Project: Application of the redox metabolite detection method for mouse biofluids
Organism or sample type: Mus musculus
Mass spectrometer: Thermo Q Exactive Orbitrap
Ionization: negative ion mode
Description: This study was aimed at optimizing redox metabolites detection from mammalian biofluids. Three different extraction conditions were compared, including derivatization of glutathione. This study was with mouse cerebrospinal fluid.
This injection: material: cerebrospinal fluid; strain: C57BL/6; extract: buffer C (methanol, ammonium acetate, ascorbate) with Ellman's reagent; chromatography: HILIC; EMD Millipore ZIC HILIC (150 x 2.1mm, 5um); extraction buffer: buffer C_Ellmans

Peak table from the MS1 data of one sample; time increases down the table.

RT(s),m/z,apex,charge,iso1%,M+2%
207,137.036,1.7e5,-,-,-
207,139.981,1.4e5,-,-,-
207,201.981,1.4e5,-,-,-
207,427.178,9.9e4,-,-,-
207,408.981,9.6e4,-,-,-
209,106.996,3.8e5,-,-,-
209,383.951,3.2e5,-,-,-
209,293.952,2.7e5,-,-,-
209,106.736,2.6e5,-,-,-
209,83.991,2.2e5,-,-,-
209,431.932,1.7e5,-,-,-
209,249.149,9.2e4,-,-,-
210,261.958,9.9e5,-,-,-
210,152.971,6.2e5,-,-,-
210,413.953,2.8e5,-,-,-
210,661.121,2.7e5,-,-,-
210,531.943,2.3e5,-,-,-
210,308.959,1.9e5,-,-,-
210,689.155,1.6e5,-,-,-
210,426.702,1.2e5,-,-,-
210,254.221,1.0e5,-,-,-
212,430.927,1.0e6,-,-,-
212,114.968,8.6e5,-,-,-
212,155.963,5.8e5,-,-,-
212,141.955,5.7e5,-,-,-
212,199.171,5.3e5,-,-,-
212,844.897,3.9e5,-,-,-
212,231.955,3.5e5,-,-,-
212,109.987,3.1e5,-,-,-
212,164.018,3.0e5,-,-,-
212,155.988,2.8e5,-,-,-
212,520.963,2.1e5,-,-,-
212,230.962,2.1e5,-,-,-
212,261.990,1.7e5,-,-,-
213,153.988,7.9e5,-,-,-
213,139.963,7.6e5,-,-,-
213,153.007,6.5e5,-,-,-
213,136.994,5.7e5,-,-,-
213,268.046,4.5e5,-,-,-
213,269.248,3.2e5,-,-,-
213,257.934,2.9e5,-,-,-
213,394.908,2.5e5,-,-,-
215,824.911,7.3e5,-,-,-
215,155.976,5.3e5,-,-,-
215,302.967,4.3e5,-,-,-
215,159.985,3.8e5,-,-,-
215,111.986,3.4e5,-,-,-
215,394.758,2.5e5,-,-,-
216,152.984,8.8e5,-,-,-
216,197.977,6.2e5,-,-,-
216,125.997,4.4e5,-,-,-
216,228.996,4.1e5,-,-,-
216,366.970,3.7e5,-,-,-
218,823.916,9.0e5,-,-,-
218,154.993,8.2e5,-,-,-
218,335.946,3.8e5,-,-,-
219,258.027,3.3e5,-,-,-
219,261.989,4.8e5,-,-,-
221,109.983,5.9e5,-,-,-
221,594.978,4.3e5,-,-,-
221,618.957,2.9e5,-,-,-
222,87.996,6.3e5,-,-,-
222,394.757,4.6e5,-,-,-
225,257.939,9.0e5,-,-,-
225,139.023,8.7e5,-,-,-
225,325.185,6.9e5,-,-,-
226,154.995,1.1e6,-,-,-
226,416.948,8.6e5,-,-,-
226,151.994,4.9e5,-,-,-
229,257.947,1.1e6,-,-,-
229,258.019,8.2e5,-,-,-
229,91.022,6.6e5,-,-,-
231,230.947,1.0e6,-,-,-
232,155.988,9.9e5,-,-,-
234,286.972,8.4e5,-,-,-
235,381.982,7.4e5,-,-,-
235,258.024,6.6e5,-,-,-
236,395.995,6.8e5,-,-,-
237,395.007,1.1e6,-,-,-
237,87.995,9.0e5,-,-,-
238,246.985,9.0e5,-,-,-
241,146.007,1.0e6,-,-,-
245,310.977,3.1e5,-,-,-
246,395.022,1.1e6,-,-,-
246,394.916,9.9e5,-,-,-
247,281.249,1.0e6,-,-,-
250,381.981,9.5e5,-,-,-
255,258.548,3.9e5,-,-,-
255,258.484,3.7e5,-,-,-
256,395.176,1.1e6,-,-,-
257,255.547,3.2e5,-,-,-
267,258.484,4.0e5,-,-,-
269,395.178,1.1e6,-,-,-
271,290.991,4.2e5,-,-,-
273,258.089,9.6e5,-,-,-
273,257.931,7.6e5,-,-,-
273,352.991,5.8e5,-,-,-
275,257.939,4.5e5,-,-,-
275,257.947,4.4e5,-,-,-
275,351.012,4.2e5,-,-,-
275,506.949,3.1e5,-,-,-
276,261.990,2.5e5,-,-,-
277,307.004,1.6e5,-,-,-
278,283.265,5.2e5,-,-,-
278,241.217,4.2e5,-,-,-
278,395.178,3.8e5,-,-,-
278,165.019,2.8e5,-,-,-
279,427.941,9.9e5,-,-,-
279,227.202,7.4e5,-,-,-
279,428.933,7.3e5,-,-,-
279,228.951,7.1e5,-,-,-
279,395.015,7.1e5,-,-,-
279,135.030,6.3e5,-,-,-
279,212.018,3.5e5,-,-,-
279,395.053,3.4e5,-,-,-
279,197.481,3.1e5,-,-,-
279,335.017,2.8e5,-,-,-
280,394.916,3.4e5,-,-,-
281,260.021,1.9e5,-,-,-
281,292.965,1.7e5,-,-,-
282,306.019,3.9e5,-,-,-
282,121.030,3.8e5,-,-,-
282,220.179,3.0e5,-,-,-
282,351.013,3.0e5,-,-,-
282,231.012,2.6e5,-,-,-
284,170.010,5.6e5,-,-,-
284,112.987,4.0e5,-,-,-
284,173.007,3.2e5,-,-,-
284,316.040,1.8e5,-,-,-
284,278.012,1.8e5,-,-,-
284,261.150,1.7e5,-,-,-
284,88.004,1.4e5,-,-,-
285,91.022,8.4e5,-,-,-
285,761.971,3.4e5,-,-,-
285,258.092,2.7e5,-,-,-
285,384.975,2.6e5,-,-,-
285,211.010,1.9e5,-,-,-
285,237.125,1.6e5,-,-,-
285,372.957,1.4e5,-,-,-
286,199.171,6.4e5,-,-,-
286,115.077,5.7e5,-,-,-
286,105.020,2.5e5,-,-,-
286,261.990,2.3e5,-,-,-
286,73.029,1.5e5,-,-,-
288,277.018,2.8e5,-,-,-
288,117.020,2.6e5,-,-,-
288,229.011,2.3e5,-,-,-
288,180.993,2.1e5,-,-,-
288,780.952,1.5e5,-,-,-
288,261.150,1.3e5,-,-,-
288,417.951,1.2e5,-,-,-
289,277.010,1.0e6,-,-,-
289,319.003,8.6e5,-,-,-
289,196.041,6.2e5,-,-,-
289,76.970,3.8e5,-,-,-
289,256.237,3.8e5,-,-,-
289,279.233,3.5e5,-,-,-
289,199.022,3.3e5,-,-,-
289,95.014,2.9e5,-,-,-
289,258.008,2.9e5,-,-,-
289,214.009,2.8e5,-,-,-
289,228.024,2.5e5,-,-,-
289,100.986,2.3e5,-,-,-
289,165.019,2.2e5,-,-,-
289,84.331,1.7e5,-,-,-
289,258.029,1.7e5,-,-,-
289,271.035,1.6e5,-,-,-
289,277.029,1.3e5,-,-,-
289,555.021,1.2e5,-,-,-
291,365.000,3.9e5,-,-,-
291,760.971,8.9e5,-,-,-
291,126.986,7.1e5,-,-,-
291,257.955,3.2e5,-,-,-
291,246.024,2.0e5,-,-,-
291,122.001,1.9e5,-,-,-
291,316.040,1.5e5,-,-,-
291,247.011,1.4e5,-,-,-
292,165.041,4.0e5,-,-,-
292,171.140,3.9e5,-,-,-
292,394.756,3.1e5,-,-,-
292,226.010,2.8e5,-,-,-
292,111.020,2.7e5,-,-,-
292,185.965,1.7e5,-,-,-
292,139.023,1.7e5,-,-,-
294,253.218,5.0e5,-,-,-
294,185.969,4.5e5,-,-,-
294,202.987,3.2e5,-,-,-
294,229.011,2.7e5,-,-,-
294,214.988,2.6e5,-,-,-
294,243.985,2.6e5,-,-,-
294,212.018,2.5e5,-,-,-
295,270.043,5.1e5,-,-,-
295,164.072,4.2e5,-,-,-
295,200.011,4.1e5,-,-,-
295,159.985,3.6e5,-,-,-
295,241.975,3.3e5,-,-,-
295,396.935,3.0e5,-,-,-
295,297.048,2.3e5,-,-,-
295,278.984,1.4e5,-,-,-
297,174.100,8.9e5,-,-,-
297,157.124,7.1e5,-,-,-
297,217.021,6.7e5,-,-,-
297,258.013,4.0e5,-,-,-
297,237.126,2.2e5,-,-,-
297,413.086,1.7e5,-,-,-
298,726.998,9.3e5,-,-,-
298,258.009,8.4e5,-,-,-
298,394.910,5.9e5,-,-,-
298,257.955,5.8e5,-,-,-
298,257.961,4.6e5,-,-,-
298,229.012,1.9e5,-,-,-
298,293.179,1.9e5,-,-,-
298,233.157,1.8e5,-,-,-
298,339.085,1.8e5,-,-,-
298,278.014,1.7e5,-,-,-
299,689.160,7.2e4,-,-,-
299,261.506,6.7e4,-,-,-
299,269.034,5.8e4,-,-,-
300,170.996,8.8e5,-,-,-
300,394.925,5.8e5,-,-,-
300,232.987,5.0e5,-,-,-
300,87.997,4.5e5,-,-,-
300,134.008,4.4e5,-,-,-
300,164.990,3.8e5,-,-,-
300,306.969,3.8e5,-,-,-
300,201.993,3.5e5,-,-,-
300,395.998,3.3e5,-,-,-
300,256.975,3.3e5,-,-,-
300,228.980,3.2e5,-,-,-
300,87.996,3.1e5,-,-,-
300,214.996,2.6e5,-,-,-
300,274.008,2.4e5,-,-,-
300,241.976,2.1e5,-,-,-
300,84.332,1.9e5,-,-,-
300,297.155,1.7e5,-,-,-
300,345.003,1.6e5,-,-,-
301,261.998,7.0e5,-,-,-
301,396.937,4.3e5,-,-,-
301,258.006,9.2e5,-,-,-
301,594.984,8.0e5,-,-,-
301,395.998,5.8e5,-,-,-
301,126.969,5.7e5,-,-,-
301,262.990,5.2e5,-,-,-
301,531.947,4.9e5,-,-,-
301,292.966,4.3e5,-,-,-
301,395.176,4.2e5,-,-,-
301,381.984,4.1e5,-,-,-
301,258.021,3.7e5,-,-,-
301,343.970,3.6e5,-,-,-
301,123.987,3.0e5,-,-,-
301,229.976,2.8e5,-,-,-
301,108.005,2.4e5,-,-,-
301,372.959,2.3e5,-,-,-
301,593.986,2.3e5,-,-,-
301,157.012,2.2e5,-,-,-
301,259.960,2.1e5,-,-,-
301,199.023,2.1e5,-,-,-
301,234.971,2.0e5,-,-,-
301,417.952,1.8e5,-,-,-
303,325.185,5.6e5,-,-,-
303,167.005,2.6e5,-,-,-
303,101.025,2.0e5,-,-,-
303,231.013,1.9e5,-,-,-
303,267.235,1.2e5,-,-,-
303,316.042,1.2e5,-,-,-
303,247.012,1.1e5,-,-,-
303,553.008,1.0e5,-,-,-
304,277.019,2.7e5,-,-,-
304,91.022,9.1e5,-,-,-
304,214.010,2.7e5,-,-,-
306,233.156,1.6e5,-,-,-
306,312.174,1.0e5,-,-,-
306,532.948,8.8e4,-,-,-
307,105.020,2.2e5,-,-,-
307,144.031,1.5e5,-,-,-
307,284.268,1.0e5,-,-,-
307,326.189,9.7e4,-,-,-
308,395.991,1.2e5,-,-,-
308,261.517,1.2e5,-,-,-
309,427.942,9.1e5,-,-,-
309,428.933,7.3e5,-,-,-
309,244.974,6.3e5,-,-,-
309,394.916,4.1e5,-,-,-
309,228.951,4.1e5,-,-,-
309,305.971,3.6e5,-,-,-
309,256.974,3.3e5,-,-,-
309,307.004,3.2e5,-,-,-
309,232.986,3.2e5,-,-,-
309,282.253,3.1e5,-,-,-
309,177.980,3.0e5,-,-,-
309,214.988,2.4e5,-,-,-
309,381.983,2.4e5,-,-,-
309,226.010,2.3e5,-,-,-
309,103.040,2.3e5,-,-,-
309,151.994,2.0e5,-,-,-
309,139.023,2.0e5,-,-,-
309,584.979,1.8e5,-,-,-
309,384.976,1.7e5,-,-,-
309,262.977,1.7e5,-,-,-
309,123.009,1.7e5,-,-,-
309,243.986,1.6e5,-,-,-
309,93.035,1.6e5,-,-,-
309,278.984,1.5e5,-,-,-
309,352.982,1.3e5,-,-,-
309,338.958,1.3e5,-,-,-
309,229.011,8.8e4,-,-,-
310,121.030,4.2e5,-,-,-
310,257.869,1.6e5,-,-,-
310,177.093,1.4e5,-,-,-
310,239.060,1.4e5,-,-,-
311,555.023,1.6e5,-,-,-
311,246.024,1.1e5,-,-,-
311,247.012,7.6e4,-,-,-
314,153.993,1.0e6,-,-,-
314,143.108,7.3e5,-,-,-
314,233.982,6.4e5,-,-,-
314,265.148,5.4e5,-,-,-
314,277.976,5.2e5,-,-,-
314,311.169,5.1e5,-,-,-
314,301.012,4.0e5,-,-,-
314,292.965,3.3e5,-,-,-
314,228.979,3.3e5,-,-,-
314,256.975,3.3e5,-,-,-
314,395.174,3.1e5,-,-,-
314,395.054,2.8e5,-,-,-
314,232.994,2.7e5,-,-,-
314,258.092,2.3e5,-,-,-
314,394.753,2.2e5,-,-,-
314,95.980,2.1e5,-,-,-
314,228.206,2.1e5,-,-,-
314,226.010,2.1e5,-,-,-
314,297.154,1.8e5,-,-,-
314,395.032,1.8e5,-,-,-
314,394.894,1.7e5,-,-,-
314,689.158,1.4e5,-,-,-
314,259.999,1.3e5,-,-,-
316,309.985,4.5e5,-,-,-
316,262.989,2.8e5,-,-,-
316,277.944,2.2e5,-,-,-
316,593.983,2.0e5,-,-,-
316,352.972,6.3e5,-,-,-
316,279.234,4.2e5,-,-,-
316,587.997,3.9e5,-,-,-
316,153.989,3.6e5,-,-,-
316,76.970,3.5e5,-,-,-
316,162.002,3.2e5,-,-,-
316,307.004,2.9e5,-,-,-
316,286.920,2.8e5,-,-,-
316,82.996,2.2e5,-,-,-
316,112.987,1.9e5,-,-,-
316,595.982,1.9e5,-,-,-
316,134.007,1.8e5,-,-,-
316,212.985,1.8e5,-,-,-
316,625.954,1.7e5,-,-,-
316,78.906,1.7e5,-,-,-
316,372.958,1.7e5,-,-,-
316,277.019,1.6e5,-,-,-
316,261.150,1.3e5,-,-,-
316,278.984,1.3e5,-,-,-
316,410.961,1.0e5,-,-,-
317,428.934,7.8e5,1,33,-
317,394.924,5.5e5,-,-,-
317,458.911,3.0e5,-,-,-
317,101.061,2.5e5,-,-,-
317,394.910,2.2e5,-,-,-
317,200.013,1.7e5,-,-,-
317,87.045,1.5e5,-,-,-
317,124.987,1.5e5,-,-,-
317,108.004,1.4e5,-,-,-
317,394.887,1.3e5,-,-,-
317,229.012,7.2e4,-,-,-
319,395.009,6.1e5,-,-,-
319,258.005,3.8e5,-,-,-
319,306.968,3.5e5,-,-,-
319,261.974,3.3e5,-,-,-
319,220.180,3.1e5,-,-,-
319,726.998,3.0e5,-,-,-
319,177.980,2.3e5,-,-,-
319,259.971,2.0e5,-,-,-
319,396.935,2.0e5,-,-,-
319,335.018,1.4e5,-,-,-
319,257.872,1.3e5,-,-,-
320,226.019,1.2e5,-,-,-
320,555.024,1.2e5,-,-,-
321,258.017,6.5e4,-,-,-
322,90.028,7.0e5,-,-,-
322,661.124,3.0e5,-,-,-
322,326.189,2.4e5,-,-,-
322,422.998,2.0e5,-,-,-
322,417.952,1.9e5,-,-,-
322,168.046,1.5e5,-,-,-
322,345.002,1.5e5,-,-,-
322,350.994,1.3e5,-,-,-
322,269.249,1.3e5,-,-,-
322,595.984,1.3e5,-,-,-
322,212.018,1.2e5,-,-,-
322,284.269,1.1e5,-,-,-
322,305.980,9.5e4,-,-,-
323,395.016,3.5e5,-,-,-
323,261.997,3.4e5,-,-,-
